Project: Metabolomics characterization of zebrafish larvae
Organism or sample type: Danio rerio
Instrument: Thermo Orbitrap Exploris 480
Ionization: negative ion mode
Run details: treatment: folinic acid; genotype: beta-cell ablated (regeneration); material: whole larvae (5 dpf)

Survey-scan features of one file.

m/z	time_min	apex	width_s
286.087	6.25	1.8e6	4
129.019	6.25	1.6e6	6
179.029	6.25	9.2e5	6
183.029	6.25	8.3e5	4
145.963	6.26	3.1e6	98
121.033	6.27	8.4e6	3
146.046	6.27	2.1e6	4
167.021	6.27	1.2e6	4
197.032	6.27	9.8e5	4
152.060	6.27	7.4e5	4
400.115	6.28	1.5e6	4
128.035	6.31	5.3e6	4
121.033	6.32	2.2e7	3
196.064	6.32	1.3e6	5
178.053	6.32	7.7e5	5
202.029	6.34	8.6e5	4
76.040	6.35	9.4e5	5
117.019	6.37	1.3e6	5
121.033	6.40	3.9e7	10
120.029	6.40	2.9e6	11
226.099	6.40	1.4e6	4
265.055	6.40	8.1e5	9
203.056	6.40	6.6e5	17
220.958	6.42	1.0e6	8
85.004	6.45	6.4e5	3
250.058	6.48	7.7e5	7
267.074	6.52	2.7e6	7
272.090	6.52	1.4e6	8
175.025	6.54	8.2e6	9
208.986	6.54	9.0e5	9
313.060	6.54	6.7e5	9
150.042	6.56	8.1e6	6
120.029	6.56	8.2e5	6
226.996	6.57	2.9e6	14
502.157	6.61	7.1e5	5
182.032	6.66	4.0e6	12
178.037	6.66	2.4e6	14
203.083	6.67	1.5e7	7
201.041	6.68	8.2e5	15
236.079	6.69	1.2e7	7
192.053	6.69	8.6e5	8
85.004	6.70	8.3e5	15
164.072	6.71	3.2e7	7
145.963	6.71	3.0e6	4
147.045	6.71	6.9e5	7
180.053	6.74	1.2e6	5
130.087	6.75	8.9e6	3
101.024	6.79	8.1e5	4
130.087	6.80	2.1e7	5
103.040	6.80	4.3e6	35
145.014	6.80	3.1e6	5
150.031	6.80	1.4e6	5
165.005	6.86	9.6e6	6
166.013	6.86	8.8e5	8
167.021	6.87	3.3e7	6
335.050	6.87	6.7e6	7
256.094	6.88	1.1e6	5
282.084	6.90	2.9e6	5
287.101	6.90	1.5e6	5
173.009	6.90	8.1e5	7
121.033	6.93	1.7e7	5
145.963	6.93	3.2e6	14
364.101	6.94	1.2e6	10
120.029	6.94	1.2e6	4
164.058	6.95	7.6e5	7
85.004	6.96	9.1e5	39
252.074	6.97	3.8e6	7
196.073	6.99	1.2e8	5
393.153	6.99	7.1e6	5
197.070	6.99	1.3e6	5
209.080	6.99	1.1e6	5
148.044	7.00	7.5e6	3
194.068	7.00	3.4e6	5
238.095	7.00	2.3e6	5
154.062	7.00	1.2e6	5
245.043	7.01	8.2e5	5
155.002	7.01	6.7e5	66
148.044	7.03	7.0e6	3
176.093	7.04	1.3e6	5
210.077	7.06	5.2e6	6
415.105	7.06	9.5e5	5
99.009	7.07	8.4e5	10
297.146	7.09	1.2e6	4
400.136	7.09	1.1e6	9
203.056	7.10	1.1e8	11
180.067	7.11	1.2e8	6
103.040	7.12	4.1e6	16
361.141	7.12	1.9e6	4
418.082	7.12	1.8e6	5
276.055	7.12	6.4e5	5
124.007	7.13	1.5e7	3
418.584	7.13	3.1e6	5
321.087	7.13	1.7e6	3
163.040	7.13	8.8e5	5
171.030	7.14	2.9e6	9
188.056	7.14	1.2e6	3
203.069	7.14	7.9e5	11
185.046	7.14	7.1e5	9
286.060	7.14	6.8e5	6
101.024	7.15	1.6e6	3
124.007	7.16	1.9e7	3
396.575	7.16	4.6e6	5
249.022	7.16	2.5e6	5
396.074	7.16	1.9e6	5
207.015	7.16	1.4e6	7
114.020	7.16	7.2e5	2
135.030	7.18	2.1e6	14
174.041	7.19	1.0e8	4
116.072	7.19	8.8e6	6
152.047	7.19	5.2e6	5
122.086	7.19	3.8e6	3
300.062	7.19	7.6e5	5
130.051	7.19	6.5e5	5
114.020	7.20	1.1e6	3
134.036	7.20	8.6e5	5
261.073	7.20	7.5e5	4
300.107	7.21	8.3e5	3
363.118	7.22	1.1e6	4
175.048	7.23	3.4e6	4
96.970	7.23	2.4e6	2
132.041	7.23	2.2e6	5
350.073	7.23	1.9e6	3
349.571	7.23	6.5e5	4
133.014	7.24	5.0e6	5
221.030	7.24	3.0e6	5
137.028	7.24	1.5e6	5
259.130	7.24	1.0e6	5
302.122	7.24	8.1e5	4
346.056	7.25	4.2e6	4
394.132	7.25	2.4e6	5
361.075	7.25	2.2e6	4
251.967	7.25	1.1e6	5
345.009	7.27	1.9e7	4
606.074	7.27	7.5e6	3
171.006	7.27	3.1e6	4
114.056	7.27	2.4e6	4
78.959	7.27	2.4e6	3
518.017	7.27	2.3e6	3
174.016	7.27	1.5e6	4
302.534	7.27	1.4e6	3
626.122	7.27	1.2e6	3
306.022	7.27	1.2e6	4
364.028	7.27	7.7e5	4
172.001	7.28	2.7e7	4
96.970	7.28	2.5e7	3
344.005	7.28	1.4e6	4
170.998	7.28	1.2e6	4
452.224	7.28	7.7e5	4
492.109	7.29	2.0e6	3
342.993	7.29	1.8e6	4
329.990	7.29	1.0e6	4
613.140	7.29	7.3e5	4
339.983	7.29	6.3e5	3
334.053	7.30	4.2e6	5
288.120	7.30	1.4e6	7
128.035	7.30	1.4e6	2
361.004	7.30	1.3e6	4
245.114	7.30	1.2e6	7
134.049	7.30	1.2e6	2
383.036	7.30	1.1e6	3
302.148	7.30	7.3e5	3
333.049	7.30	7.0e5	4
352.064	7.30	6.8e5	5
269.978	7.31	4.4e6	4
169.985	7.31	3.5e6	5
166.975	7.31	9.3e5	5
96.970	7.32	7.4e7	3
319.101	7.32	4.6e7	5
306.077	7.32	1.3e7	5
187.996	7.32	7.9e6	4
318.097	7.32	7.5e6	5
417.079	7.32	4.0e6	4
317.094	7.32	1.8e6	5
156.982	7.32	1.6e6	5
269.968	7.32	1.2e6	3
530.137	7.32	1.1e6	4
184.986	7.32	9.4e5	4
404.054	7.32	9.0e5	4
187.092	7.32	8.5e5	5
493.071	7.32	7.0e5	4
285.114	7.32	6.7e5	5
112.937	7.32	6.4e5	5
152.060	7.33	6.1e7	4
210.028	7.33	4.3e7	5
146.046	7.33	4.0e7	4
277.033	7.33	2.5e7	7
78.959	7.33	1.1e7	7
283.053	7.33	8.5e6	7
250.037	7.33	7.7e6	5
244.023	7.33	7.1e6	4
151.056	7.33	5.4e6	4
426.022	7.33	4.4e6	11
229.012	7.33	4.4e6	5
134.049	7.33	4.1e6	3
128.035	7.33	3.4e6	3
192.018	7.33	3.2e6	5
234.029	7.33	2.2e6	5
102.056	7.33	1.7e6	5
267.072	7.33	1.7e6	5
107.067	7.33	1.4e6	5
101.024	7.33	9.9e5	8
150.053	7.33	8.7e5	5
326.989	7.33	7.9e5	4
193.035	7.33	7.3e5	5
416.075	7.33	6.4e5	4
418.041	7.33	6.3e5	4
320.062	7.35	1.9e7	6
308.005	7.35	1.2e7	5
405.982	7.35	7.0e6	5
302.052	7.35	6.9e6	6
421.064	7.35	3.3e6	4
519.041	7.35	2.7e6	4
565.048	7.35	2.2e6	7
582.092	7.35	1.6e6	5
240.051	7.35	1.6e6	5
503.959	7.35	1.2e6	4
617.018	7.35	1.2e6	4
441.041	7.35	1.0e6	7
180.059	7.35	7.0e5	7
222.062	7.36	5.2e6	7
89.024	7.36	1.6e6	5
225.062	7.36	1.3e6	8
513.171	7.37	5.0e6	5
418.028	7.37	2.4e6	5
228.082	7.37	1.9e6	7
611.148	7.37	1.5e6	4
512.168	7.37	1.0e6	5
92.034	7.37	7.3e5	7
179.056	7.38	9.8e6	8
145.963	7.38	4.1e6	52
98.956	7.38	1.4e6	4
161.046	7.38	1.1e6	8
277.024	7.38	1.1e6	8
96.970	7.39	1.1e8	4
185.076	7.39	3.3e6	7
89.024	7.39	1.9e6	3
239.077	7.39	1.6e6	7
113.024	7.39	1.3e6	7
119.035	7.39	1.1e6	8
71.014	7.39	9.5e5	6
302.135	7.40	2.2e8	4
400.113	7.40	4.7e7	5
301.132	7.40	4.3e7	4
284.125	7.40	2.3e7	4
194.938	7.40	1.6e7	4
300.128	7.40	9.3e6	4
399.110	7.40	8.8e6	5
283.121	7.40	4.3e6	4
198.106	7.40	3.9e6	3
239.131	7.40	2.0e6	3
398.106	7.40	1.9e6	5
299.125	7.40	1.9e6	4
285.963	7.40	1.6e6	4
282.118	7.40	1.0e6	3
158.925	7.40	8.7e5	5
196.933	7.40	7.4e5	4
605.277	7.40	7.3e5	3
194.946	7.41	8.3e7	8
96.960	7.41	6.1e7	4
176.936	7.41	3.8e7	9
132.030	7.41	7.1e6	3
620.719	7.41	6.4e6	3
620.217	7.41	5.0e6	3
98.956	7.41	2.7e6	3
619.716	7.41	2.5e6	3
254.913	7.41	1.9e6	3
160.062	7.41	1.7e6	3
98.974	7.41	1.5e6	4
231.099	7.41	1.4e6	3
555.120	7.41	1.4e6	3
414.018	7.41	1.3e6	4
669.707	7.41	1.2e6	3
619.215	7.41	1.0e6	3
334.066	7.41	9.1e5	3
498.089	7.41	8.2e5	5
261.073	7.41	7.7e5	3
596.067	7.41	7.2e5	3
669.206	7.41	7.1e5	3
618.714	7.41	6.7e5	3
137.041	7.41	6.4e5	4
230.007	7.41	6.4e5	4
292.923	7.42	1.0e7	5
365.036	7.42	1.7e6	3
88.988	7.42	1.2e6	3
267.058	7.43	6.2e6	5
289.033	7.43	1.3e6	5
788.128	7.43	8.0e5	4
493.009	7.43	6.3e5	5
760.079	7.43	6.3e5	4
345.009	7.45	2.4e6	5
255.126	7.45	1.0e6	4
233.078	7.45	6.7e5	5
505.988	7.47	1.0e7	5
259.022	7.47	8.2e6	5
265.043	7.47	3.9e6	5
357.000	7.47	2.2e6	4
521.007	7.47	1.8e6	5
363.020	7.47	9.4e5	4
690.152	7.47	9.2e5	5
662.102	7.47	7.2e5	5
252.491	7.47	6.8e5	5
174.947	7.48	2.7e6	9
96.960	7.48	1.3e6	5
108.013	7.48	1.0e6	4
284.978	7.48	9.6e5	4
312.464	7.48	8.8e5	4
318.093	7.50	8.3e6	4
305.069	7.50	8.0e6	4
311.581	7.50	4.8e6	3
637.194	7.50	3.4e6	5
317.592	7.50	3.4e6	3
611.145	7.50	3.1e6	5
203.067	7.50	1.8e6	4
624.169	7.50	1.5e6	5
636.191	7.50	1.1e6	5
317.090	7.50	9.0e5	3
319.091	7.50	7.5e5	3
306.066	7.50	7.5e5	3
271.034	7.50	7.0e5	6
88.040	7.51	5.7e6	3
275.125	7.51	7.0e5	5
92.048	7.54	3.6e6	5
482.961	7.54	9.3e5	5
88.040	7.55	8.4e6	4
130.062	7.55	5.7e6	5
167.092	7.55	4.3e6	4
103.040	7.55	3.1e6	33
173.093	7.55	2.9e6	5
228.039	7.55	8.4e5	5
243.099	7.59	2.9e6	5
237.989	7.62	6.7e5	5
191.020	7.63	1.9e7	18
118.051	7.63	6.2e6	6
74.025	7.63	3.9e6	3
140.012	7.63	2.3e6	7
78.959	7.63	1.5e6	9
197.040	7.63	1.1e6	18
102.056	7.63	7.7e5	5
316.117	7.64	2.4e6	5
299.101	7.64	1.8e6	5
302.101	7.64	1.3e6	4
354.072	7.64	1.2e6	4
182.111	7.65	1.4e6	5
145.062	7.68	3.2e7	3
402.165	7.68	8.1e5	3
214.049	7.72	6.0e6	4
152.073	7.72	3.3e6	5
127.051	7.72	3.0e6	5
243.039	7.72	2.8e6	5
146.065	7.72	2.1e6	5
242.080	7.72	2.1e6	9
328.128	7.72	1.4e6	4
168.043	7.72	1.3e6	6
225.065	7.72	1.0e6	6
291.131	7.72	8.6e5	4
128.035	7.72	8.5e5	5
425.081	7.72	8.4e5	4
280.036	7.72	8.3e5	5
228.064	7.72	7.4e5	9
104.035	7.79	5.1e6	7
131.046	7.80	2.0e6	7
174.088	7.80	6.7e5	5
732.305	7.84	1.9e6	6
731.803	7.84	1.2e6	6
815.839	7.91	3.0e6	4
815.338	7.91	1.5e6	6
814.836	7.91	9.2e5	4
179.056	7.96	7.0e5	6
155.002	7.97	9.0e5	94
145.963	7.99	2.9e6	5
260.125	8.03	7.4e5	6
103.040	8.05	2.2e6	20
154.062	8.08	2.5e6	44
145.963	8.10	3.0e6	20
141.017	8.18	6.6e5	16
245.097	8.22	1.3e6	7
198.106	8.23	3.2e6	6
221.060	8.23	2.6e6	7
141.017	8.33	9.2e5	8
145.963	8.43	3.3e6	30
103.040	8.43	1.9e6	30
141.017	8.56	1.0e6	14
141.017	8.65	1.0e6	6
141.017	8.74	1.0e6	5
96.970	8.74	8.1e5	14
141.017	8.83	9.6e5	5
103.040	8.86	1.8e6	13
141.017	9.03	1.2e6	14
142.975	9.04	2.3e6	3
145.963	9.08	3.3e6	50
324.914	9.13	6.6e5	11
156.991	9.15	7.8e7	9
139.976	9.15	5.0e6	5
142.975	9.16	9.3e6	5
143.970	9.16	9.8e5	5
128.960	9.16	7.1e5	7
338.929	9.17	4.0e6	9
436.906	9.17	3.8e6	6
335.930	9.17	1.9e6	6
534.883	9.17	1.9e6	6
